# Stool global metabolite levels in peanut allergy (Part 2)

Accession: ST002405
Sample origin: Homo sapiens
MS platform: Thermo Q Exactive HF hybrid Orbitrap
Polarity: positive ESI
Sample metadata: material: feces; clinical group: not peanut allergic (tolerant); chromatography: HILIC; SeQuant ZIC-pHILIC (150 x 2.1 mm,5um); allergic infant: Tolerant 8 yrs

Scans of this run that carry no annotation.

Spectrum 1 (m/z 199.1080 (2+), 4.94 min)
WEAK (up to 4%): 121.076
MEDIUM (4 to 15%): 70.066, 82.066, 108.081, 182.082
STRONG (15 to 50%): 94.066, 181.098, 163.087
VERY STRONG (over 50%): 199.108, 156.102

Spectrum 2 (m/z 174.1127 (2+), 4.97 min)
WEAK (up to 4%): 55.055, 56.050
MEDIUM (4 to 15%): 110.097, 71.074, 108.081, 114.092
STRONG (15 to 50%): 100.076, 174.113, 156.102
VERY STRONG (over 50%): 128.107

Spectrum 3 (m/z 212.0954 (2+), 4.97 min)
WEAK (up to 4%): 166.099, 194.081, 123.011, 90.092, 138.102, 88.076
MEDIUM (4 to 15%): 58.066, 70.066, 72.081
VERY STRONG (over 50%): 212.095

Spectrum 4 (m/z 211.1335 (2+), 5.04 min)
STRONG (15 to 50%): 147.117, 155.070, 175.112, 105.070, 193.098, 91.055
VERY STRONG (over 50%): 133.101, 211.133, 151.112, 193.123

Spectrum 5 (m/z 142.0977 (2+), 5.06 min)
WEAK (up to 4%): 100.076, 124.076
MEDIUM (4 to 15%): 58.066, 98.061
STRONG (15 to 50%): 114.103, 69.071, 55.055
VERY STRONG (over 50%): 72.082, 142.098, 96.081

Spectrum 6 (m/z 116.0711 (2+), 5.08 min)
WEAK (up to 4%): 57.034, 77.942, 85.407, 121.785
MEDIUM (4 to 15%): 55.055, 71.050
STRONG (15 to 50%): 98.061, 70.066, 55.019
VERY STRONG (over 50%): 116.071

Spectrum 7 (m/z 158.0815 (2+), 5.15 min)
WEAK (up to 4%): 130.086, 84.081, 95.050, 56.050, 98.061
MEDIUM (4 to 15%): 140.071, 113.030
STRONG (15 to 50%): 112.076, 84.045
VERY STRONG (over 50%): 158.081

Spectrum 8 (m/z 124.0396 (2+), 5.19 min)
WEAK (up to 4%): 78.034, 53.039
MEDIUM (4 to 15%): 80.050, 96.045
VERY STRONG (over 50%): 124.040

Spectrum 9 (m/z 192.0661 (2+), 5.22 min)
WEAK (up to 4%): 133.032, 118.066, 55.019
MEDIUM (4 to 15%): 132.047, 86.061, 105.001, 192.066
STRONG (15 to 50%): 128.050, 174.055
VERY STRONG (over 50%): 146.060

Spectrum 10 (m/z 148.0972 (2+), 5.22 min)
MEDIUM (4 to 15%): 148.097, 106.087, 152.959, 77.945, 78.612, 152.946
STRONG (15 to 50%): 88.076, 71.050, 70.066
VERY STRONG (over 50%): 130.087

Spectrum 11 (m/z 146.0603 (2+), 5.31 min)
WEAK (up to 4%): 91.055, 129.045, 118.065, 90.056, 100.022
STRONG (15 to 50%): 128.050
VERY STRONG (over 50%): 146.060

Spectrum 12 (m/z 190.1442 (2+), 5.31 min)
MEDIUM (4 to 15%): 172.133, 116.050, 116.071, 86.061
STRONG (15 to 50%): 172.097, 126.128, 162.055, 70.066
VERY STRONG (over 50%): 144.138, 190.144
